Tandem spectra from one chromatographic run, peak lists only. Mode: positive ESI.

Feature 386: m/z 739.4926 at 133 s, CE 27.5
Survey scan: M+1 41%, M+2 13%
HIGH, >30%: [739.4987]
MID, 5-30%: [89.0599, 91.9513, 133.0866, 353.2306, 409.2551]
LOW, <5%: [64.9297, 116.9052, 262.7678, 270.8802, 349.0183, 410.4186, 514.8490, 553.9441]

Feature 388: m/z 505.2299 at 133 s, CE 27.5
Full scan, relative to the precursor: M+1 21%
HIGH, >30%: [91.9491, 146.9821, 220.9821, 495.3356, 505.2328]
MID, 5-30%: [56.9622, 66.0888, 95.0966]

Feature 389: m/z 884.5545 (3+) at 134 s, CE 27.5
HIGH, >30%: [239.1489, 309.2804, 334.6595, 376.7938, 449.2228, 508.8330, 1492.2511, 1785.0590, 1856.1868, 2343.7622]
MID, 5-30%: [191.3395]

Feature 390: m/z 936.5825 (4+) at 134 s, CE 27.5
HIGH, >30%: [263.5719, 274.9526, 309.2793, 580.5720, 1597.5472, 2653.8525]

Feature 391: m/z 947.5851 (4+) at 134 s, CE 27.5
HIGH, >30%: [281.6241, 301.3753, 309.2823, 371.2277, 415.5756, 791.7803, 1017.6047, 2524.4404]

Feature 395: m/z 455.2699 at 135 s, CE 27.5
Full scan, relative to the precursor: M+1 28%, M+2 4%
HIGH, >30%: [219.1751]
MID, 5-30%: [120.0812, 237.1062, 455.2734]

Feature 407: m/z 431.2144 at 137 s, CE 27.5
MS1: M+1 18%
HIGH, >30%: [91.9483, 91.9543, 146.9822, 431.2186]
MID, 5-30%: [66.9665, 111.0322, 152.9896, 210.8430, 285.2446]

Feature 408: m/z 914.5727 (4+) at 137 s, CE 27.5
HIGH, >30%: [307.2649, 309.2783, 327.2037, 2552.8691]
MID, 5-30%: [267.2523, 283.1756, 310.2814, 371.2306, 379.9781, 394.1513]

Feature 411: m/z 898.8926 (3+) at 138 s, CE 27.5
HIGH, >30%: [307.2634, 309.2811, 353.1692, 740.4886, 1449.6248, 1579.4393]
MID, 5-30%: [190.9735, 195.2050, 219.0445]

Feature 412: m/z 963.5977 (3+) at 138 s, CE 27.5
HIGH, >30%: [227.2956, 229.0823, 281.2520, 325.4750, 326.9115, 331.8126, 857.5610, 1990.0969]

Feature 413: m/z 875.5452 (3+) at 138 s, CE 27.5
HIGH, >30%: [281.2481, 309.2783, 2383.6606]
MID, 5-30%: [266.4035, 413.4930]

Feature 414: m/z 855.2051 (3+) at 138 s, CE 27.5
HIGH, >30%: [177.1128, 307.2640, 309.2808, 1557.0027]
MID, 5-30%: [183.1277, 226.9813, 261.0175, 281.2508, 375.2031, 450.2831]

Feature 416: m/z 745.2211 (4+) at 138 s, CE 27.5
HIGH, >30%: [225.5773, 309.2793, 470.8269, 585.1304, 1579.8102, 1945.4529]

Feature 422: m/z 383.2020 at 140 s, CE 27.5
HIGH, >30%: [383.2058]
MID, 5-30%: [91.9497, 91.9546, 327.1402]

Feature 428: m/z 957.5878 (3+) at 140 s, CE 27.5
HIGH, >30%: [307.2619, 309.2790, 490.2933, 531.2519, 590.3223, 1201.2727, 2523.5876]
MID, 5-30%: [237.7999, 283.1762, 340.4778, 362.3434, 472.5202, 644.1469]

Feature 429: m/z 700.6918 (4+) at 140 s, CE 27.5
HIGH, >30%: [198.5579, 218.0472, 247.2656, 666.8562, 2298.4719]

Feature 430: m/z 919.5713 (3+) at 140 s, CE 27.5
HIGH, >30%: [281.2495, 309.2807, 353.8069, 1006.3255, 2613.5505]
MID, 5-30%: [216.5396, 243.1274, 307.2660]

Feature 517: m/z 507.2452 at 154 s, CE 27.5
HIGH, >30%: [146.9824, 507.2511]
MID, 5-30%: [81.0698, 91.9490, 91.9551, 100.0147, 116.0901, 184.0748, 272.0838, 308.2696]

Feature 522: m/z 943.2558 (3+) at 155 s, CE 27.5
HIGH, >30%: [307.2637, 309.2806]
MID, 5-30%: [223.5588, 232.8218, 239.1500, 287.1492, 293.2617, 327.2018, 388.4872, 415.2552, 553.9423, 591.4629, 2562.5854]

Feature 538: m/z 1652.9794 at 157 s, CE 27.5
HIGH, >30%: [385.4065, 507.2514, 508.8712, 542.3289, 621.6520, 1083.1396, 1098.3903]
MID, 5-30%: [114.4388, 205.2008, 278.5292]

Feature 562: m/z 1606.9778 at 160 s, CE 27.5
HIGH, >30%: [483.2495, 484.2514, 507.2500, 542.3246]
MID, 5-30%: [146.9819, 184.0737, 485.2586, 508.2537, 509.2601, 520.3434, 543.3271, 544.3388, 566.3248, 567.3291]

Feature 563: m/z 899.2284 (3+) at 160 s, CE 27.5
HIGH, >30%: [307.2630, 309.2795]
MID, 5-30%: [202.5945, 239.1502, 283.1763, 308.2692, 310.2840, 327.2025, 351.2940, 371.2301, 415.2578, 463.2564, 567.8000, 812.0767]

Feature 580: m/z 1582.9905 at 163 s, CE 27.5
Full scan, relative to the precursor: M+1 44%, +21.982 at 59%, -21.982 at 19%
HIGH, >30%: [483.2493, 484.2529, 542.3229, 543.3281]
MID, 5-30%: [146.9816, 184.0740, 485.2559, 520.3427, 544.3344]

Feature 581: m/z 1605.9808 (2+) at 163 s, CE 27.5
HIGH, >30%: [483.2484, 507.2515, 542.3238, 543.3279, 566.3250]
MID, 5-30%: [388.9232, 484.2515, 508.2543, 567.3303, 595.7729, 605.5594, 646.2889, 707.8301, 2303.4968]

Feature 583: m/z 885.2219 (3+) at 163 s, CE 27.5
HIGH, >30%: [309.2796]
MID, 5-30%: [195.1229, 239.1507, 283.1765, 283.2635, 307.2635, 310.2827, 311.2858, 327.2010, 415.2552, 1512.3577]
LOW, <5%: [221.1391, 371.2292]

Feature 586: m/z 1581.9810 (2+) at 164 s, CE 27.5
HIGH, >30%: [483.2500, 542.3237, 543.3273]
MID, 5-30%: [484.2524, 1061.6556, 1062.6639]
LOW, <5%: [534.3576]

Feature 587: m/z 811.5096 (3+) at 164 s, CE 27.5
HIGH, >30%: [309.2796]
MID, 5-30%: [175.0968, 177.1127, 239.1498, 283.1762, 283.2640, 307.2645, 309.3151, 310.2827, 327.2029]
LOW, <5%: [195.1230, 287.1498, 371.2272, 459.2787]

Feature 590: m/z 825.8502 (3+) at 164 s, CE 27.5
HIGH, >30%: [177.1127, 307.2641, 309.2795]
MID, 5-30%: [221.1397, 239.1497, 243.1241, 281.2484, 283.1766, 283.2641, 310.2852, 327.2012, 371.2290, 419.2300, 628.1882]

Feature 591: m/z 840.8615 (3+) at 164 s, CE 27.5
HIGH, >30%: [309.2799]
MID, 5-30%: [175.0969, 177.1127, 239.1493, 243.1235, 283.1765, 287.1508, 307.2635, 308.2695, 310.2818, 327.2024, 371.2287, 415.2551]
LOW, <5%: [639.3513]

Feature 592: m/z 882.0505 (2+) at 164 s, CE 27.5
HIGH, >30%: [133.0864, 309.2797]
MID, 5-30%: [134.0896, 175.0960, 177.1128, 283.1740, 310.2832, 383.6266, 459.2918, 643.3462, 1073.2996, 1183.5336, 1540.3077, 1651.7677]

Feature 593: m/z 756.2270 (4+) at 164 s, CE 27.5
HIGH, >30%: [309.2796]
MID, 5-30%: [221.1398, 283.1758, 283.2648, 287.1510, 307.2630, 310.2832, 327.2023, 371.2307, 379.3706, 591.3660, 808.4178]
LOW, <5%: [672.6468]

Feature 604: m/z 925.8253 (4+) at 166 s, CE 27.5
HIGH, >30%: [309.2796]
MID, 5-30%: [284.6100, 310.2838, 327.2029, 371.2275, 399.7652, 415.2557, 416.8004, 419.2341, 740.7108, 911.9321, 1051.8872, 1243.5839, 1409.8831]

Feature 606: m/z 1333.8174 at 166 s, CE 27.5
HIGH, >30%: [104.1074, 483.2516]
MID, 5-30%: [228.8188, 249.8636, 484.2526, 507.2490, 542.3218, 818.6575]

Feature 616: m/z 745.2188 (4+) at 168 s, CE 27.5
HIGH, >30%: [309.2798]
MID, 5-30%: [265.2543, 283.2649, 309.3144, 310.2811]
LOW, <5%: [221.1405, 375.2078, 463.2575, 1306.6906, 1362.8934]

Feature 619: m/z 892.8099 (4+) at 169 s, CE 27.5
HIGH, >30%: [309.2798]
MID, 5-30%: [283.1754, 283.2637, 287.1500, 307.2641, 310.2824, 327.2021, 371.2291, 459.2822, 503.3138, 585.0684, 722.3607, 779.0286, 3276.3481]

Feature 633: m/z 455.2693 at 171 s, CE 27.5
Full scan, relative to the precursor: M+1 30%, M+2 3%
HIGH, >30%: [120.0812, 203.1187, 235.0908, 236.0986, 399.2114]
MID, 5-30%: [85.0525, 146.0607, 152.0534, 175.0871, 176.0951, 189.1032, 237.1059, 343.1484, 455.2758]

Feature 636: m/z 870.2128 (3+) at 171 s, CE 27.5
HIGH, >30%: [309.2795]
MID, 5-30%: [239.1496, 283.1759, 307.2645, 310.2834, 327.2022, 371.2299]
LOW, <5%: [283.2642, 331.1764, 375.2039]

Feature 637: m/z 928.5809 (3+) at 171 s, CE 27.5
HIGH, >30%: [309.2797]
MID, 5-30%: [283.1760, 310.2832, 327.2031]
LOW, <5%: [239.1498]

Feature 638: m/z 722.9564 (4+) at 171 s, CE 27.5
HIGH, >30%: [309.2798]
MID, 5-30%: [221.1391, 239.1496, 283.2646, 310.2837, 371.2264, 459.2873, 555.7453]
LOW, <5%: [307.2656, 331.1745, 345.1346, 375.2023, 420.9514, 586.2735]

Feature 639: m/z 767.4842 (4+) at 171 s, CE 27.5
HIGH, >30%: [309.2798]
MID, 5-30%: [221.1391, 239.1491, 283.1765, 283.2626, 310.2831, 327.2023, 371.2298, 375.2023]
LOW, <5%: [243.1233, 287.1505, 415.2551, 507.2841]

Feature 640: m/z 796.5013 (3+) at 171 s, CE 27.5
HIGH, >30%: [309.2797]
MID, 5-30%: [175.0970, 177.1128, 221.1385, 239.1492, 283.1764, 283.2639, 287.1500, 310.2831, 371.2284]
LOW, <5%: [195.1239, 307.2642, 327.2016, 331.1750]

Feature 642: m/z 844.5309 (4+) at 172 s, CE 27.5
HIGH, >30%: [309.2798]
MID, 5-30%: [239.1486, 283.1751, 310.2832, 327.2019, 371.2308, 381.1660, 415.2593, 812.9895, 1376.5350, 2070.9177]
LOW, <5%: [337.3914, 459.2739, 503.3828]

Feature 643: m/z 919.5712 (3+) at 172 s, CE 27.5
HIGH, >30%: [283.2645, 309.2799]
MID, 5-30%: [211.2251, 231.2950, 318.7697, 339.1324, 364.0776, 371.1751, 870.4138, 1564.9423, 1605.6899, 1834.4071, 2718.9382]

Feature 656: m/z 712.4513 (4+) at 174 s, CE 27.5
HIGH, >30%: [309.2796]
MID, 5-30%: [199.0979, 221.1386, 239.1500, 243.1224, 283.1761, 283.2636, 307.2644, 310.2834, 327.2027, 857.8436, 1163.5914, 2399.1414]
LOW, <5%: [244.1247]

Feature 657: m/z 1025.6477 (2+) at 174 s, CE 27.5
HIGH, >30%: [459.2499, 471.2505, 518.3225, 530.3226]
MID, 5-30%: [146.9822, 177.1130, 309.2809, 310.2835, 313.2752, 466.2413, 483.2536, 519.3262, 542.3231, 1703.9050]

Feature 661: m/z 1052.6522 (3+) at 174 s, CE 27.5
HIGH, >30%: [309.2799, 518.3267, 1946.9104, 2185.7209]
MID, 5-30%: [245.1216, 310.2841, 421.1410, 426.9170, 459.2517, 529.1736, 599.9741, 1806.1497, 1853.9323]

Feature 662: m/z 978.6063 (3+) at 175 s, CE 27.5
HIGH, >30%: [283.2643, 309.2793]
MID, 5-30%: [283.1753, 310.2824, 323.3264, 327.2057, 352.8064, 368.0946, 415.2574, 558.4217, 585.0722, 1419.8221, 2032.2252]

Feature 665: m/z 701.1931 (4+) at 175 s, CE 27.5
HIGH, >30%: [309.2797]
MID, 5-30%: [219.8967, 283.1778, 283.2639, 289.1933, 310.2840, 358.2893, 508.3098, 557.8635, 599.3879, 679.1502, 837.7125, 1266.0537, 2290.9497]

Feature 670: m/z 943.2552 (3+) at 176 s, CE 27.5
HIGH, >30%: [309.2794]
MID, 5-30%: [310.2832, 327.2014]
LOW, <5%: [283.1765]

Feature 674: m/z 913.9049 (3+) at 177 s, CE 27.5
HIGH, >30%: [309.2796]
MID, 5-30%: [221.1392, 239.1495, 283.1757, 287.1492, 307.2638, 310.2828, 327.2009, 371.2271]
LOW, <5%: [308.2680, 375.2006, 415.2531, 463.2562]

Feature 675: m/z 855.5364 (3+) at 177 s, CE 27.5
HIGH, >30%: [309.2796]
MID, 5-30%: [177.1127, 239.1493, 283.1750, 310.2835, 327.2011]
LOW, <5%: [371.2273, 375.1990]

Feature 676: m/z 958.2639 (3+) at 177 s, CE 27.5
HIGH, >30%: [309.2795]
MID, 5-30%: [221.1388, 283.1755, 307.2646, 310.2833, 371.2299]
LOW, <5%: [239.1492, 327.2033, 331.1754, 375.2013, 459.2803]

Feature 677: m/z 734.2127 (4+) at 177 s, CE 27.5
HIGH, >30%: [309.2795]
MID, 5-30%: [239.1493, 283.1749, 283.2644, 287.1484, 310.2835, 327.2035, 371.2289, 415.2533, 2363.5127]
LOW, <5%: [419.2303, 1834.3929]

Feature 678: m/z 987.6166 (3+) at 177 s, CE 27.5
HIGH, >30%: [309.2796]
MID, 5-30%: [309.3148, 310.2823, 327.2038, 371.2299, 2087.7600]
LOW, <5%: [283.1775, 415.2601, 463.2542, 2836.4980]

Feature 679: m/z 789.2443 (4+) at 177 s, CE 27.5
HIGH, >30%: [309.2796]
MID, 5-30%: [239.1502, 283.1756, 283.2650, 310.2831, 327.2047, 371.2293]

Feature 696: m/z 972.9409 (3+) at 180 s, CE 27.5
HIGH, >30%: [309.2797]
MID, 5-30%: [310.2825]
LOW, <5%: [283.1765, 371.2297]

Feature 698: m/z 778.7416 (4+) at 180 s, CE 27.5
HIGH, >30%: [309.2796]
MID, 5-30%: [221.1386, 239.1498, 310.2830, 327.2023, 371.2280]
LOW, <5%: [283.1771]

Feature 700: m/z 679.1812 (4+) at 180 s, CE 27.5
HIGH, >30%: [309.2798]
MID, 5-30%: [283.2639, 310.2839, 353.3089, 375.9070, 496.3411, 583.4769, 623.3423, 704.2181, 843.0257, 939.6520, 1122.2809, 1166.8274, 1720.3717]

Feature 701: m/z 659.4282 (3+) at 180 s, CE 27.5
HIGH, >30%: [177.1123, 307.2634, 309.2802]
MID, 5-30%: [175.0966, 220.3501, 239.1463, 357.6400, 393.0248, 398.3823, 426.8311, 459.7185, 560.6736, 769.3533, 802.8250]

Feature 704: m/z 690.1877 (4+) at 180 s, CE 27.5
HIGH, >30%: [309.2792]
MID, 5-30%: [283.2638, 310.2830, 474.8906, 500.0754, 588.5274, 780.8735, 1017.8531, 1312.7266]

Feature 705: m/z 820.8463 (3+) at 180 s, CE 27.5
HIGH, >30%: [309.2796]
MID, 5-30%: [177.1128, 239.1497, 283.1758, 310.2823, 327.2027]
LOW, <5%: [375.2040]

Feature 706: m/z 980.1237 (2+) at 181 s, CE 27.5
HIGH, >30%: [177.1126, 307.2644, 309.2794]
MID, 5-30%: [161.5803, 175.0971, 194.0315, 239.1487, 244.8751, 308.2664, 313.1721, 325.6597, 367.1141, 392.0581, 1835.4098]

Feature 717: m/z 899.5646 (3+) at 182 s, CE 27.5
HIGH, >30%: [309.2797]
MID, 5-30%: [310.2830, 327.2017]
LOW, <5%: [239.1494, 283.1758, 371.2286]

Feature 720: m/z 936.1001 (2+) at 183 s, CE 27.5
HIGH, >30%: [133.0863, 177.1122, 307.2637]
MID, 5-30%: [131.0704, 155.0706, 283.1771, 283.2642, 307.2933, 308.2680, 309.2798, 419.2299, 667.0898, 723.7408, 1527.7457]

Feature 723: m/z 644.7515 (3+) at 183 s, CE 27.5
HIGH, >30%: [133.0864, 177.1123, 307.2654]
MID, 5-30%: [142.9260, 221.1393, 239.1478, 257.2477, 309.2789, 373.9854, 378.2143, 388.4005, 470.1788, 749.9158, 1455.9167]

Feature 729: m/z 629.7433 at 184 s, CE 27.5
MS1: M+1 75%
HIGH, >30%: [89.0600, 91.9519, 133.0867, 445.6783]
MID, 5-30%: [78.9612, 234.2799]

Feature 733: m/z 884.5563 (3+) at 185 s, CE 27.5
HIGH, >30%: [309.2797]
MID, 5-30%: [283.1757, 310.2830, 327.2025]
LOW, <5%: [239.1496]

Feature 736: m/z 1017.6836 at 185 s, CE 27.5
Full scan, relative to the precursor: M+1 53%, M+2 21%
HIGH, >30%: [184.0740]
MID, 5-30%: [104.1073, 496.3413, 522.3569]
LOW, <5%: [86.0967]

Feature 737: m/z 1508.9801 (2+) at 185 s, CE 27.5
HIGH, >30%: [459.2495, 518.3235]
MID, 5-30%: [510.3557, 1013.6578]

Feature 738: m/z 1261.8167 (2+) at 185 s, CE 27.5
HIGH, >30%: [459.2494, 518.3235]
MID, 5-30%: [460.2526, 519.3268, 1013.6566]

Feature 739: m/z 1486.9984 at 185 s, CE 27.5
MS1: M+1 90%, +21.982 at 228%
HIGH, >30%: [104.1074, 184.0740, 496.3415]
MID, 5-30%: [478.3310]

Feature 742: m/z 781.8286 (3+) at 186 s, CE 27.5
HIGH, >30%: [307.2643, 309.2798]
MID, 5-30%: [177.1127, 239.1500, 283.1761, 283.2645, 287.1501, 308.2677, 310.2833, 327.2029, 331.1761, 419.2275, 1210.5679, 2071.3179]

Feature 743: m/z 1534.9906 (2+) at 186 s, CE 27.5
HIGH, >30%: [459.2494, 518.3233, 544.3385]
MID, 5-30%: [485.2682, 682.7489, 1039.6736, 1048.0414, 1220.1963, 1594.2921, 2302.9685, 2521.6213]
LOW, <5%: [324.4704, 361.6773]

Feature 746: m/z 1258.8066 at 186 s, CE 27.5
HIGH, >30%: [104.1073]
MID, 5-30%: [91.9497]
LOW, <5%: [926.5192]

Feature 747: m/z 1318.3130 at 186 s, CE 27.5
HIGH, >30%: [91.9533, 133.0866, 309.2795]
MID, 5-30%: [104.1072, 177.1132, 318.7558, 336.3278, 908.2164]

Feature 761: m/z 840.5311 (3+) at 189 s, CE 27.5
HIGH, >30%: [309.2797]
MID, 5-30%: [177.1126, 310.2839]
LOW, <5%: [239.1495, 283.1770, 287.1497, 327.2033, 371.2287]

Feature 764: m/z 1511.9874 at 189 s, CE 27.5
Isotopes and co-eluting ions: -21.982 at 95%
HIGH, >30%: [104.1073, 459.2496, 460.2529, 518.3231, 519.3264]
MID, 5-30%: [105.1106, 146.9831, 184.0747, 461.2545, 496.3428, 520.3297, 521.3304]

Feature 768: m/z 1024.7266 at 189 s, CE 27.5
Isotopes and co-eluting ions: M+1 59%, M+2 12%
HIGH, >30%: [104.1073, 184.0740]
MID, 5-30%: [478.3312, 496.3414, 511.3905, 529.4011]
LOW, <5%: [86.0967]

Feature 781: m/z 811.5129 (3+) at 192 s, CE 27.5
HIGH, >30%: [309.2796]
MID, 5-30%: [177.1127, 239.1497, 283.1754, 310.2828, 327.2043]

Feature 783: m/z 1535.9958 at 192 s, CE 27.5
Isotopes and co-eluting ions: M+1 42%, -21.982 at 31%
HIGH, >30%: [459.2491, 485.2660, 518.3235, 519.3277, 544.3398]
MID, 5-30%: [146.9822, 313.2749, 460.2515, 486.2692, 518.3999, 545.3416]

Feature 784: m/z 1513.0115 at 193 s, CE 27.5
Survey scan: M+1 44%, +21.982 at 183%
HIGH, >30%: [104.1073, 184.0740, 496.3412]
MID, 5-30%: [459.2493, 460.2552, 478.3293, 518.3226, 519.3265, 522.3586]
LOW, <5%: [105.1108, 504.3409]

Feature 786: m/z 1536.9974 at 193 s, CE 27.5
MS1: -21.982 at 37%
HIGH, >30%: [459.2491, 460.2532, 485.2651, 486.2675, 518.3242, 519.3267, 544.3369]
MID, 5-30%: [146.9825, 461.2554, 520.3265, 545.3439, 546.3406, 651.9062, 955.8552]

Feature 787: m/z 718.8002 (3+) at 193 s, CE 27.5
HIGH, >30%: [309.2795]
MID, 5-30%: [177.1127, 283.2638, 310.2823]
LOW, <5%: [175.0971, 239.1495]

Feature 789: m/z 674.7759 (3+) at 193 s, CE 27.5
HIGH, >30%: [309.2794]
MID, 5-30%: [177.1123, 184.0745, 283.2638, 310.2816]
LOW, <5%: [155.0706, 561.3328]

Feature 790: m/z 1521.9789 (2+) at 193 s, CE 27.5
HIGH, >30%: [244.2651, 279.6646, 363.7588, 496.3446, 518.3260, 536.1972]

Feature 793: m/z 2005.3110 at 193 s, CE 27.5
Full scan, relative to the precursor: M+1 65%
HIGH, >30%: [459.2521, 518.3236]
MID, 5-30%: [147.5695, 178.4708, 214.3246, 219.5870, 292.6205, 348.7738, 461.8290, 660.8290, 849.0720, 1301.8014, 1817.0046]

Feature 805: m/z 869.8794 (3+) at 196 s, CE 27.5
HIGH, >30%: [309.2795]
MID, 5-30%: [283.1757, 307.2647, 310.2826]
LOW, <5%: [239.1495, 327.2020]

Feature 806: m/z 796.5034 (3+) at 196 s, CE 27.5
HIGH, >30%: [309.2796]
MID, 5-30%: [177.1127, 239.1496, 283.1759, 310.2827]
LOW, <5%: [287.1495]

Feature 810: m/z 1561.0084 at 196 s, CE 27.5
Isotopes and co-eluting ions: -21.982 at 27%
HIGH, >30%: [459.2491, 485.2654, 518.3245, 544.3387]
MID, 5-30%: [146.9814]
LOW, <5%: [773.0344]

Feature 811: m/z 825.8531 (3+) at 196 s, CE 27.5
HIGH, >30%: [309.2796]
MID, 5-30%: [177.1127, 239.1492, 283.1753, 307.2635, 310.2827]
LOW, <5%: [195.1231, 287.1511, 327.2025, 375.2036]

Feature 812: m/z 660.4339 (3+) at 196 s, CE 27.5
HIGH, >30%: [283.2644, 309.2797]
MID, 5-30%: [137.0600, 155.0712, 175.0975, 177.1128, 221.1400, 239.1491, 283.1770, 309.3144, 310.2823]
LOW, <5%: [195.5146, 265.2539, 364.8181]

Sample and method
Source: Mus musculus
Acquired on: Thermo Q Exactive Orbitrap
Study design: Mice on different diets (control, high-fat diet, linoleic acid-enriched diet) were treated with dimethyl fumarate or vehicle in an EAE model of multiple sclerosis. Plasma lipidomics tests how diet changes the response to dimethyl fumarate.
Run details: material: blood plasma; treatment: dimethyl fumarate; medium: control diet; diet: ctrl; chromatography: Reversed phase; Thermo Acclaim C30 (150 x 2.1mm,3um)
Title: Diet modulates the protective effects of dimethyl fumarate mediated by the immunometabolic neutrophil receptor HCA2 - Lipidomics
